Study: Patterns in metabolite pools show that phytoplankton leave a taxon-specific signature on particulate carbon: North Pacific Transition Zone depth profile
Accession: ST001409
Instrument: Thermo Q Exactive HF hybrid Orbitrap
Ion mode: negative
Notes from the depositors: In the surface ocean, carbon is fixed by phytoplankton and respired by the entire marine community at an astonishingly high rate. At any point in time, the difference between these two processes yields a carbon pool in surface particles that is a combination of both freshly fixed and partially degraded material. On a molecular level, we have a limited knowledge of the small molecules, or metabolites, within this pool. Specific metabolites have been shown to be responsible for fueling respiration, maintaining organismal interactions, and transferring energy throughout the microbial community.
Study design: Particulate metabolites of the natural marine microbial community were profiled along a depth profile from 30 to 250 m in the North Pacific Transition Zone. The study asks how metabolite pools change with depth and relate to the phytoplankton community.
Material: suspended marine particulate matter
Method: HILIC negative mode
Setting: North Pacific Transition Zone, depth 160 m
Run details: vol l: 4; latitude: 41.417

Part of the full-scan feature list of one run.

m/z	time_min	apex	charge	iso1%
145.051	9.56	4.8e5	-	-
197.808	9.57	1.7e7	-	-
162.839	9.57	2.7e6	-	-
178.815	9.57	1.7e6	-	-
176.817	9.57	9.4e5	-	-
180.812	9.57	7.9e5	-	-
348.870	9.57	6.1e5	-	-
106.040	9.62	3.3e6	1	6
132.056	9.62	4.9e5	-	-
74.993	9.67	3.1e6	-	-
60.967	9.67	8.7e5	-	-
107.035	9.68	6.7e5	-	-
60.983	9.70	7.2e5	-	-
132.867	9.76	3.5e6	-	-
134.864	9.76	2.6e6	-	-
197.808	9.76	1.8e6	-	-
136.862	9.76	1.0e6	-	-
106.040	9.77	1.7e6	-	-
132.983	9.80	5.4e5	-	-
131.889	9.88	9.7e5	-	-
94.956	9.88	9.6e5	-	-
92.959	9.89	2.2e6	-	-
224.812	10.01	6.8e5	-	-
226.809	10.01	5.4e5	1	24
106.040	10.05	1.6e6	1	7
96.969	10.09	3.7e7	1	1
170.913	10.17	4.5e5	-	-
168.916	10.20	4.9e5	-	-
133.886	10.23	6.2e5	-	-
114.935	10.26	5.8e5	-	-
111.926	10.29	8.2e5	-	-
246.058	10.30	2.8e6	1	8
196.065	10.32	6.5e5	1	8
217.048	10.35	4.5e5	-	-
112.922	10.44	5.7e6	1	11
92.927	10.44	6.0e5	-	-
110.925	10.46	7.0e6	-	-
132.867	10.50	1.6e6	-	-
129.892	10.53	3.0e6	-	-
114.919	10.55	1.4e6	-	-
